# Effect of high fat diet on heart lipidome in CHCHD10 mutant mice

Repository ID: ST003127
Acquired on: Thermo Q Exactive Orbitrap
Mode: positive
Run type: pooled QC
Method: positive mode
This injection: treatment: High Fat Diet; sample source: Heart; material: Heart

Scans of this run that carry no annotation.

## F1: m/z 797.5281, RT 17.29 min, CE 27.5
184.073:100 185.077:13 195.002:9 86.096:4 186.077:3

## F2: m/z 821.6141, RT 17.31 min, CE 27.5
184.073:100 185.076:21 186.077:9 86.096:5 386.276:4 385.273:4 338.304:2

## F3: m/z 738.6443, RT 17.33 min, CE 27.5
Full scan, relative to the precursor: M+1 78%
184.073:100 86.096:3

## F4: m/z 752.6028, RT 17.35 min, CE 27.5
184.073:100 86.096:3

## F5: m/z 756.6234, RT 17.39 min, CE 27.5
184.073:100 185.077:31 186.077:21 86.096:4 187.081:3

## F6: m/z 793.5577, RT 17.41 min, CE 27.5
184.073:100 185.077:11 86.096:4 604.537:2

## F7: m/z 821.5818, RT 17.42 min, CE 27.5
184.073:100 185.077:22 186.077:11 86.096:5 386.277:3 385.273:3

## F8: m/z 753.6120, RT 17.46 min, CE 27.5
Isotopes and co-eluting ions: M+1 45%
184.073:100 86.096:3

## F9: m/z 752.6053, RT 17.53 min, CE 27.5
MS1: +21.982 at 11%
184.073:100 86.096:3

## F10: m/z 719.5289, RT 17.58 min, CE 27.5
184.073:100 185.077:21 578.512:16 186.077:8 576.506:4 577.508:4 95.085:4 86.096:4 81.070:3 109.101:2 67.054:2 57.070:2 71.086:2

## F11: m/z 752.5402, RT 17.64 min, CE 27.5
184.073:100 387.279:5 388.282:4 386.276:4 67.054:3 86.096:3 93.070:3 81.070:2 79.054:2

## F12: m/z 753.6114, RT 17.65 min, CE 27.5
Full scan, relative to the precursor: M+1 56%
184.073:100 86.096:3

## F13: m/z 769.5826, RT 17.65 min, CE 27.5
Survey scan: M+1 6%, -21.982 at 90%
184.073:100 185.077:25 186.077:16 86.096:4 120.966:3 164.008:3 629.490:3 628.531:2 727.464:2

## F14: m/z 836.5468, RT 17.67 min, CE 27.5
184.073:100 185.077:8 86.096:4 88.112:2 186.078:2

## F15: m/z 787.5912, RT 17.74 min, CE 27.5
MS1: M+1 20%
184.073:100 185.077:31 186.077:20 603.533:5 86.096:4 187.081:2

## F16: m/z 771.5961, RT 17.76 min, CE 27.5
184.073:100 185.076:16 186.077:11 164.008:6 120.966:5 630.492:4 86.096:4 728.468:3

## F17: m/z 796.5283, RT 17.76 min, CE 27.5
184.073:100 185.076:5 86.096:4

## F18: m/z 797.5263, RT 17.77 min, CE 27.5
184.073:100 185.077:14 86.096:4 186.078:2

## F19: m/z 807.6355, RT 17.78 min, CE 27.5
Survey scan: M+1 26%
184.073:100 86.096:4 185.077:3

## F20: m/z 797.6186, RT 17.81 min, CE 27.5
184.073:100 185.077:17 186.077:8 86.096:4 164.008:3 120.966:3

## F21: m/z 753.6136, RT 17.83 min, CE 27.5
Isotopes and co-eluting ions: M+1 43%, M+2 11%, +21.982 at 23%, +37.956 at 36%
184.073:100 86.096:3

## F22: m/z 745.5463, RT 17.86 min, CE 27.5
184.073:100 185.077:30 186.077:18 604.527:11 86.096:5 603.525:4 95.085:3 602.520:3 81.070:3

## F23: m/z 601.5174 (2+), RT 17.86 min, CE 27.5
601.518:100 81.070:49 95.085:45 109.101:27 83.085:24 67.054:24 69.070:23 121.101:21 123.117:18 97.101:18 135.117:16 265.252:15 93.070:12 107.086:12 149.132:9 111.117:8 163.148:8 263.237:8 57.070:7 79.054:7 137.132:7 71.086:7 247.241:6 91.811:6 161.132:5 55.055:5 66.835:4 147.117:3 99.080:3 133.101:3 175.147:2 66.832:2 314.277:2 285.243:2 153.127:2 982.672:2

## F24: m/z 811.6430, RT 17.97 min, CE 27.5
184.073:100 185.077:12 86.096:4

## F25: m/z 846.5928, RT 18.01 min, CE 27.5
184.073:100 86.096:12 146.981:11 673.514:7 185.076:7 674.519:6 550.327:3

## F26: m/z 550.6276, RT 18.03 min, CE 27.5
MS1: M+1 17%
550.628:100 61.181:4 61.177:2

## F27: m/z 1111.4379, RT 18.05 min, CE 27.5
892.145:100 839.137:99 425.186:90 549.626:90 377.222:87 483.052:83 268.207:78 304.118:76 244.261:74 534.520:74 165.116:68 64.920:61

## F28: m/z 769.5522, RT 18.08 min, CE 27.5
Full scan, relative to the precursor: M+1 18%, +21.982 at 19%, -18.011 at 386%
184.073:100 628.536:23 185.077:10 81.070:5 95.085:4 93.070:4 67.054:4 627.531:3 86.096:3 83.085:3 109.101:3 107.085:3 121.101:2 69.070:2 57.070:2 97.101:2

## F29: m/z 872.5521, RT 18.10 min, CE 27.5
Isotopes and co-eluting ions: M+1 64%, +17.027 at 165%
162.955:100 86.096:61 813.489:8 184.073:6 689.485:5 71.073:5 651.532:2

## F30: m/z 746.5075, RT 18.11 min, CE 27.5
184.073:100 185.077:21 186.077:7 164.008:4 86.096:4 120.966:3 703.465:2 605.487:2

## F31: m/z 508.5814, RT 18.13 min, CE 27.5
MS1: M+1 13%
508.581:100 56.509:5 56.506:1

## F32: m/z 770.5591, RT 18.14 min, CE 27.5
184.073:100 86.096:3

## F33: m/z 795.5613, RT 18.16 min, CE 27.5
184.073:100 185.077:17 186.077:7 86.096:5 654.543:2

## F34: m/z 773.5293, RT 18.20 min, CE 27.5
184.073:100 185.077:13 86.096:4 385.273:3 164.008:3 120.966:3 186.078:3 162.955:2

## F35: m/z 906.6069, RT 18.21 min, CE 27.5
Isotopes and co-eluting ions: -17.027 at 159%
629.549:100 341.304:77 95.085:28 71.086:19 97.101:16 81.070:16 109.101:15 93.070:14 85.101:14 121.101:13 57.070:13 83.085:10 107.085:10 123.117:9 67.054:9 205.195:9 79.054:8 630.553:7 267.268:7 271.241:7 135.116:6 119.086:6 255.232:5 342.307:5 137.132:5 69.070:5 173.132:3 69.950:3 149.132:3 163.147:3 111.117:3 155.010:2 629.630:2 395.314:2 133.101:2 309.279:2

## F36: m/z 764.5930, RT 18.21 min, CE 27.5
184.073:100 186.077:44 185.077:41 187.081:8 623.501:5 86.096:4 81.070:2 95.086:2 93.070:2 164.008:2

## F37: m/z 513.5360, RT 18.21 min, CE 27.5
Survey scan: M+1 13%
271.312:100 289.322:15 259.312:12 242.247:2

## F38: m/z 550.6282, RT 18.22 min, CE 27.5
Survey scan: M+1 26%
550.628:100 61.181:4 61.177:2

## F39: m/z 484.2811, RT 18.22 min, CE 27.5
330.276:100 102.128:90 155.011:90 259.311:80 464.246:78 191.906:70 341.364:67 62.087:67 101.060:65 88.915:59 72.927:59 185.843:58

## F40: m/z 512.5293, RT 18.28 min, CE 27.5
270.306:100 271.312:48 288.316:13 258.306:10 289.323:6 259.312:5 242.248:3 89.060:2
